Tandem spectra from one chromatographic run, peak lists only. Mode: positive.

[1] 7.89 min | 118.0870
77.098 1
102.054 11
107.515 11
118.085 100

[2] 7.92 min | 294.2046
100.087 28
101.062 27
107.967 16
128.107 20
158.960 21
159.003 5
165.037 26
189.132 13
196.237 6
231.084 21
234.947 17
239.953 12
276.263 21
276.941 16
284.257 23
292.259 18
294.207 100

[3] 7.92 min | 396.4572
114.090 25
145.011 25
170.997 27
172.987 43
189.003 55
197.060 27
198.995 25
211.133 25
235.252 23
256.134 36
256.297 27
279.195 27
283.801 23
284.341 26
301.135 27
331.175 24
336.267 25
355.820 28
367.094 26
367.195 25
372.207 27
373.237 24
374.198 26
377.319 25
381.831 26
394.304 43
394.440 24
396.455 100

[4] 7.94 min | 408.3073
81.016 39
95.033 35
108.040 30
113.975 47
127.025 20
138.987 20
150.089 42
155.929 22
192.137 26
206.131 30
208.094 24
210.922 19
221.174 59
222.183 27
236.160 41
237.211 29
246.835 18
248.161 25
250.180 100
251.178 46
266.177 29
268.178 22
327.802 21
348.167 26
362.299 24
371.158 27
405.427 17
406.268 30

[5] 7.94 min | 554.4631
89.059 15
128.952 19
133.086 21
168.038 16
175.991 16
223.063 26
224.067 41
225.045 24
225.065 17
226.040 27
226.768 20
236.168 16
265.159 20
268.980 28
285.004 30
297.081 23
299.062 51
299.086 15
300.076 18
301.073 17
355.285 15
370.117 16
371.100 74
372.103 37
374.121 23
537.440 30
538.442 16
554.457 100

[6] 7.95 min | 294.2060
90.975 23
123.074 12
134.068 18
151.075 8
171.141 18
172.987 21
210.890 25
221.122 34
226.947 16
238.136 21
250.175 24
252.906 20
271.133 24
271.870 20
294.206 100

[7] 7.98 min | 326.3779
78.000 2
138.907 3
158.960 6
184.899 6
263.885 4
281.902 4
284.297 10
284.908 3
285.296 5
286.309 5
291.271 4
292.939 3
309.282 4
310.900 7
322.011 3
324.030 4
324.316 5
326.379 100

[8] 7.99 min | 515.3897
142.945 17
184.888 10
225.880 13
263.185 11
271.201 16
288.928 3
305.167 15
314.919 5
353.346 11
371.231 9
371.817 9
373.229 12
376.794 10
398.809 13
467.503 8
473.652 4
479.899 14
489.800 11
502.829 7
511.798 4
512.342 9
513.112 4
513.459 12
515.393 100

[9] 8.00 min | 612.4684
82.952 14
89.059 13
90.078 16
177.111 15
184.885 18
195.136 16
205.099 13
212.835 15
283.182 16
321.130 5
371.231 16
399.222 18
406.773 19
412.026 20
421.996 17
447.149 11
456.135 9
482.725 11
492.549 5
513.756 10
565.122 6
567.436 12
568.450 12
571.706 6
602.590 12
610.198 9
612.466 100

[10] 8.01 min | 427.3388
156.998 12
172.005 10
172.031 7
184.885 9
227.145 8
243.932 2
258.213 7
261.064 7
261.115 10
264.871 8
296.879 10
357.995 13
368.219 16
384.204 10
384.731 9
390.810 9
397.801 14
403.316 4
408.768 9
420.168 4
422.253 6
424.708 5
425.388 4
427.339 100

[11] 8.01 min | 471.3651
90.977 10
132.986 14
217.067 14
218.916 15
267.102 17
275.731 9
284.300 16
285.297 13
288.928 10
355.138 9
402.721 13
441.525 7
455.210 12
467.004 9
468.508 16
468.754 5
469.208 13
469.380 17
469.517 15
471.367 100

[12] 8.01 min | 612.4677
121.064 48
177.109 49
190.029 38
244.128 38
281.068 62
281.258 38
285.277 25
318.978 29
329.311 31
442.319 27
443.290 36
475.770 25
476.182 25
523.804 35
567.469 13
597.452 27
602.400 45
610.556 51
612.469 100

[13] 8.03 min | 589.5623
138.900 9
160.959 7
162.904 5
198.939 5
229.160 5
268.243 6
284.287 5
304.275 6
305.254 4
306.276 100
306.887 6
307.283 23
307.348 11
309.335 5
316.866 4
324.280 8
337.095 7
337.157 4
346.011 7
393.799 5
408.884 7
411.949 10
504.801 5
519.757 4
571.225 8
571.720 4
587.559 6
587.990 6

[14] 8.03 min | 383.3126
156.891 9
168.036 13
184.893 12
192.918 11
212.232 13
214.252 22
215.256 8
275.273 10
299.347 5
300.360 10
335.888 13
348.824 8
359.248 11
381.332 12
381.419 7
381.443 8
383.316 100

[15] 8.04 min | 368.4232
96.922 16
138.982 9
161.135 11
173.068 13
202.893 9
218.249 15
283.825 11
285.008 9
298.357 11
350.322 13
350.869 11
351.241 11
363.811 8
365.854 5
366.410 17
368.424 100

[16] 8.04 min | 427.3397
107.963 25
241.121 14
251.977 34
252.893 25
299.161 27
299.343 29
302.174 23
302.233 8
368.951 22
384.220 27
394.063 53
409.294 25
425.298 69
427.339 100

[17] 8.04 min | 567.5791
133.087 72
177.111 39
182.095 43
206.893 73
226.947 43
249.854 36
263.995 46
284.291 93
284.312 84
285.267 49
286.275 41
301.266 52
305.195 42
316.922 30
346.792 62
382.682 43
399.778 47
411.235 37
417.390 30
422.037 54
431.775 84
435.061 37
482.969 48
523.415 100
524.422 41
525.188 48
552.476 57
565.169 25

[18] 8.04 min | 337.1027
114.092 96
135.117 59
196.870 46
200.955 59
278.773 64
296.290 78
311.145 57
318.886 67
319.298 58
335.258 100
335.290 71
337.104 74

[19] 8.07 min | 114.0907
113.962 20
114.054 12
114.093 100
114.113 6

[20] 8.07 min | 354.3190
78.051 6
79.030 56
85.098 44
109.100 44
113.073 51
125.136 37
131.085 46
131.115 47
190.896 37
216.914 31
217.199 44
226.945 6
239.156 51
264.234 43
308.842 31
310.840 48
313.292 33
314.288 45
321.219 26
331.305 44
331.899 23
332.315 56
332.798 30
337.274 32
349.316 75
351.301 34
352.394 81
354.321 100

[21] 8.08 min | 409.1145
167.048 11
168.037 7
195.128 9
205.079 10
208.030 9
216.917 5
223.074 13
225.044 6
225.065 10
226.041 8
227.023 10
228.904 7
229.052 11
245.846 11
259.822 10
283.055 9
284.059 7
295.091 8
300.080 7
301.087 7
317.766 5
340.803 11
342.169 6
348.943 8
363.769 12
403.208 11
407.447 8
409.114 100

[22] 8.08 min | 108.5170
96.938 44
98.010 100
99.519 55
99.670 20
99.877 36
108.513 55

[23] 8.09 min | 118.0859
77.462 59
118.086 100

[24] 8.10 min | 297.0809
85.102 87
168.031 22
184.883 26
196.942 63
201.869 54
208.935 66
231.858 91
233.897 68
239.236 72
259.201 68
266.998 75
283.024 84
285.102 34
287.912 100
294.196 97
297.081 63

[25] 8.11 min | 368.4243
76.951 14
83.095 14
116.146 6
159.964 14
162.164 4
184.892 16
210.905 17
296.325 7
302.886 17
309.279 12
313.175 13
349.842 9
366.405 28
366.695 3
368.427 100

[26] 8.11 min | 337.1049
125.027 84
133.966 75
200.862 68
241.826 83
255.035 100
281.052 52
296.143 48
298.275 73
320.290 87
321.840 43
335.185 68

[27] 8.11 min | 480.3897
89.057 33
90.975 48
118.004 51
135.038 26
152.135 29
201.974 35
226.957 34
230.248 26
239.153 42
242.853 38
249.139 38
254.908 36
274.867 46
285.284 36
320.867 62
322.828 39
347.819 36
350.195 38
350.962 37
353.765 32
364.760 34
382.305 34
396.767 35
411.292 31
435.367 78
436.363 38
445.742 29
480.392 100

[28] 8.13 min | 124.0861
98.242 6
124.087 100

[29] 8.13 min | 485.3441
115.047 13
184.891 9
245.886 10
252.827 11
268.872 13
304.816 10
305.243 12
306.826 12
307.056 3
309.877 10
310.094 14
332.820 12
338.012 6
349.838 7
359.241 10
367.723 11
387.747 12
398.753 9
451.252 10
453.332 10
459.772 12
463.154 11
482.528 5
483.402 11
485.344 100

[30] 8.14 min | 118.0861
117.810 22
118.037 30
118.085 100

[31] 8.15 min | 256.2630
81.085 36
97.099 33
125.029 15
168.026 13
187.030 28
199.122 24
210.899 21
233.896 36
235.893 32
242.144 37
253.823 29
256.263 100

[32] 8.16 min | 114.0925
96.081 17
102.607 17
114.093 100

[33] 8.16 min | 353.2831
77.006 62
90.979 48
97.103 85
99.058 62
113.079 86
114.078 86
129.074 44
174.906 96
182.053 49
211.142 39
226.964 53
243.904 78
265.234 68
290.888 59
298.340 32
299.192 66
312.135 48
313.284 54
313.316 66
323.036 29
331.304 100
332.304 82
338.345 59
349.316 56
350.117 49
350.344 38
351.152 65
351.219 46

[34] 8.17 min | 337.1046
122.104 67
151.099 67
165.928 37
171.063 53
224.975 26
242.844 60
275.138 69
286.171 94
294.234 100
311.321 44
335.257 90

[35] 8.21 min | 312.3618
87.924 2
99.083 3
106.951 3
161.100 2
162.902 3
179.143 3
184.972 4
207.217 3
209.760 2
217.199 3
220.865 2
235.213 3
253.219 3
256.154 4
259.153 3
260.977 1
263.785 2
271.893 4
271.932 2
283.838 3
284.847 3
289.831 3
294.947 4
306.868 3
307.690 3
310.143 4
310.826 3
312.363 100

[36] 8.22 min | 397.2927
90.975 18
133.107 22
151.985 17
206.914 17
230.900 9
233.891 10
238.099 15
244.877 16
261.858 13
302.849 5
333.804 17
340.102 12
340.223 12
349.188 11
358.029 26
372.995 25
379.334 22
392.695 13
394.332 21
395.446 12
395.723 9
397.290 100

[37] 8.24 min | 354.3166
75.024 24
97.040 16
143.957 15
224.862 18
261.231 22
270.989 7
286.837 18
294.892 18
297.959 19
310.840 28
314.288 18
315.343 5
331.299 100
332.303 23
333.299 18
349.318 19
349.842 16
352.393 16
354.320 20

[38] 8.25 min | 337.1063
91.053 24
97.097 16
99.079 18
111.088 20
111.128 26
135.117 14
168.052 30
184.183 13
193.194 22
196.179 13
199.178 8
204.982 9
210.086 14
212.197 14
237.223 16
249.227 11
262.853 17
298.308 100
298.361 16
301.280 14
302.309 8
302.340 12
318.908 14
319.302 22
320.308 15
335.222 15
335.256 17
337.107 55

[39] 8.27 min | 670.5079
125.043 35
133.087 70
134.093 30
169.082 23
184.891 27
233.183 29
239.153 25
242.849 22
249.129 25
281.099 27
314.888 23
348.271 29
353.268 21
356.804 21
357.890 24
360.329 26
376.277 29
402.677 24
408.093 27
415.257 22
427.807 26
451.772 21
466.794 22
604.085 23
635.525 25
653.471 21
659.471 25
670.506 100

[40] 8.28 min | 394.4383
101.062 60
135.006 36
179.093 48
189.006 37
191.061 35
256.119 23
258.856 50
271.051 40
279.099 32
298.349 76
299.065 8
299.354 41
309.185 40
322.186 27
331.834 14
335.844 38
340.861 28
350.251 5
353.285 17
358.300 28
373.160 54
374.206 27
378.819 52
387.070 17
392.416 25
394.440 100

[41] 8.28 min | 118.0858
77.850 17
118.085 100

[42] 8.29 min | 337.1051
134.028 28
135.004 30
142.936 34
145.097 6
151.187 14
168.862 24
168.978 25
230.879 26
238.931 5
238.953 11
261.144 27
268.064 30
292.936 22
295.162 21
299.058 28
300.804 26
316.176 33
319.285 38
335.149 26
335.258 23
335.309 30
337.105 100

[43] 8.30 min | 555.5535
99.060 37
135.103 27
177.113 23
179.034 26
187.089 27
190.899 34
296.297 35
299.093 28
302.146 24
313.290 58
314.298 34
329.726 38
331.299 100
332.306 29
333.317 24
339.105 27
359.286 25
419.684 31
420.678 29
457.690 31
504.668 31
507.790 24
528.971 30
541.407 25
552.562 27
552.601 75
552.635 25
553.252 24

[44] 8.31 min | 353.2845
141.161 20
161.977 23
175.006 16
226.951 12
235.832 17
258.929 26
267.225 23
285.176 17
295.193 15
297.184 11
313.306 28
314.288 15
320.148 31
320.326 16
321.191 23
330.884 19
331.316 16
333.201 24
349.312 21
351.245 17
353.284 100

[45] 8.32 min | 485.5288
85.096 52
93.030 48
99.116 89
100.123 51
109.098 52
127.147 58
141.166 49
152.049 41
155.179 50
169.193 43
184.889 56
198.228 47
220.891 50
225.260 100
246.847 44
251.892 45
253.887 56
255.231 46
314.810 50
342.364 42
352.338 54
408.760 74
421.739 46
448.331 48
464.199 52
482.530 73
483.253 44
483.531 46

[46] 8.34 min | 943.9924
216.917 13
307.255 27
353.286 15
359.121 20
364.934 19
377.675 21
406.224 19
415.808 26
432.813 12
472.814 22
481.686 12
508.691 15
524.655 10
655.561 22
664.576 16
682.057 17
730.637 19
747.700 13
752.622 21
801.707 10
809.443 17
861.905 12
875.522 11
939.666 17
940.477 14
940.861 12
942.227 17
943.990 100

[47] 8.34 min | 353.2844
80.945 52
117.069 51
131.092 56
233.235 13
284.911 50
285.008 46
298.090 35
298.309 47
313.189 54
313.288 47
314.031 30
326.913 45
330.890 72
331.305 100
331.881 38
334.923 51
336.854 51
349.322 64

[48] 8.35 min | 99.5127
74.952 55
80.940 92
90.505 100
99.509 85

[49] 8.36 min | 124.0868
83.060 17
124.086 100

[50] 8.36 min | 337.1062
89.062 71
151.094 52
163.944 58
184.880 56
223.000 54
223.915 37
224.135 59
268.859 21
277.183 91
304.023 74
313.225 38
320.290 35
321.309 35
335.255 43
337.105 100

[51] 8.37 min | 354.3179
80.949 22
95.018 26
97.044 25
113.075 22
131.090 34
148.092 28
158.968 25
167.177 25
181.064 26
181.201 22
182.893 26
184.885 39
190.897 23
200.862 22
206.882 26
226.963 22
228.120 26
259.935 24
275.029 26
288.925 24
313.297 31
313.337 26
330.286 21
331.303 100
331.346 21
332.293 30
332.345 30
354.319 64

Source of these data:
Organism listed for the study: Homo sapiens
Instrument: maXis
Run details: method: UPLC-Q-TOF maXis positive mode; material: personal beauty product
Project: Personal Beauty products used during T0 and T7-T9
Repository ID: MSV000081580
